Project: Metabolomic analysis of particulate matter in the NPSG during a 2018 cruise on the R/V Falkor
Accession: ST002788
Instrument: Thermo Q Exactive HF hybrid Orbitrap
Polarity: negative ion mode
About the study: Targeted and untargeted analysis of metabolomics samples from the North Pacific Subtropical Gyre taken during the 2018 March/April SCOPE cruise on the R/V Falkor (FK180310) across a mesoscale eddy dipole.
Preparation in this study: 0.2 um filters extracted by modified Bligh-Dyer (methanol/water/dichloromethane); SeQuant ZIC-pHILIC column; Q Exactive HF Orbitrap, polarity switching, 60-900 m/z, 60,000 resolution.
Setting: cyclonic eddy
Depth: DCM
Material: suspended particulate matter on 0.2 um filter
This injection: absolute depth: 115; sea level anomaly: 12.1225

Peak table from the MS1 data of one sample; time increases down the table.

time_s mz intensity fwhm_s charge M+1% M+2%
889 164.046 1.3e5 22 - - -
892 114.935 2.6e5 26 - - -
893 166.054 1.5e5 17 - - -
894 226.054 8.2e4 5 - - -
894 103.003 8.1e4 20 - - -
895 66.009 6.9e5 7 - - -
895 81.045 5.5e5 7 - - -
895 121.051 5.1e5 16 - - -
895 95.024 4.4e5 7 - - -
895 65.997 4.4e5 9 - - -
895 108.019 4.3e5 5 - - -
895 93.008 3.4e5 8 - - -
895 90.009 3.2e5 7 - - -
895 138.066 2.8e5 13 - - -
895 69.008 2.4e5 9 - - -
895 111.019 2.3e5 30 - - -
895 96.008 2.2e5 49 - - -
895 96.056 1.9e5 10 - - -
895 172.062 1.5e5 8 - - -
895 72.008 1.4e5 19 - - -
895 123.019 1.4e5 12 - - -
895 103.039 1.4e5 38 - - -
895 108.056 1.2e5 11 - - -
895 231.087 9.5e4 20 - - -
897 214.071 3.8e5 148 - - -
897 136.076 1.2e5 8 - - -
897 189.078 2.3e5 10 - - -
897 198.078 2.2e5 20 - - -
897 171.138 1.7e5 30 - - -
897 146.071 1.4e5 16 - - -
897 116.024 1.2e5 18 - - -
898 131.035 6.3e5 10 - - -
898 120.056 5.3e5 12 - - -
898 130.040 4.2e5 11 - - -
898 133.051 4.2e5 9 - - -
898 61.017 4.1e5 10 - - -
898 118.040 3.7e5 16 - - -
898 135.970 2.2e5 82 - - -
898 133.040 1.3e5 16 - - -
898 110.043 1.2e5 15 - - -
898 119.061 1.2e5 6 - - -
898 119.024 1.2e5 17 - - -
898 89.013 1.2e5 7 - - -
898 273.135 9.7e4 12 - - -
899 61.010 1.7e5 47 - - -
900 179.057 7.9e4 9 - - -
901 156.942 5.3e5 4 - - -
901 121.028 2.3e5 18 - - -
901 289.130 1.4e5 43 - - -
901 166.054 1.1e5 7 - - -
901 140.046 9.7e4 8 - - -
901 113.060 9.5e4 7 - - -
902 61.001 4.8e5 4 - - -
902 226.054 1.2e5 5 - - -
904 190.073 1.3e5 12 - - -
904 150.959 7.6e4 7 - - -
905 284.268 1.3e5 25 - - -
905 333.156 1.3e5 7 - - -
906 116.927 4.9e5 82 - - -
907 203.093 1.5e5 55 - - -
907 139.050 1.2e5 7 - - -
907 171.102 1.2e5 54 - - -
907 187.097 9.8e4 5 - - -
908 114.935 2.4e5 23 - - -
908 114.019 1.7e5 5 - - -
908 87.019 9.7e4 19 - - -
909 60.869 4.9e5 11 - - -
909 100.039 7.8e4 18 - - -
910 60.957 2.7e5 16 - - -
911 147.067 3.5e5 10 - - -
911 124.051 3.0e5 11 - - -
911 177.077 2.9e5 9 - - -
911 134.071 1.4e5 18 - - -
911 183.067 1.2e5 10 - - -
911 110.043 1.0e5 9 - - -
911 228.089 9.5e4 10 - - -
911 196.062 7.9e4 8 - - -
912 148.961 5.5e5 90 - - -
912 61.017 2.5e5 8 - - -
912 97.065 1.4e5 65 - - -
912 560.876 1.2e5 7 - - -
913 61.027 2.5e5 15 - - -
913 136.076 1.1e5 40 - - -
913 217.108 1.1e5 7 - - -
914 118.040 5.2e5 8 - - -
914 130.040 5.0e5 6 - - -
914 105.045 4.7e5 15 - - -
914 171.067 4.1e5 7 - - -
914 157.051 4.1e5 12 - - -
914 90.009 3.1e5 11 - - -
914 160.051 2.3e5 17 - - -
914 119.024 1.7e5 7 - - -
914 227.365 1.6e5 32 - - -
914 152.046 1.1e5 22 - - -
914 123.019 1.1e5 13 - - -
914 192.972 8.0e4 9 - - -
916 273.135 1.4e5 27 - - -
917 89.013 1.9e5 11 - - -
917 116.024 1.7e5 14 - - -
917 225.089 7.4e4 11 - - -
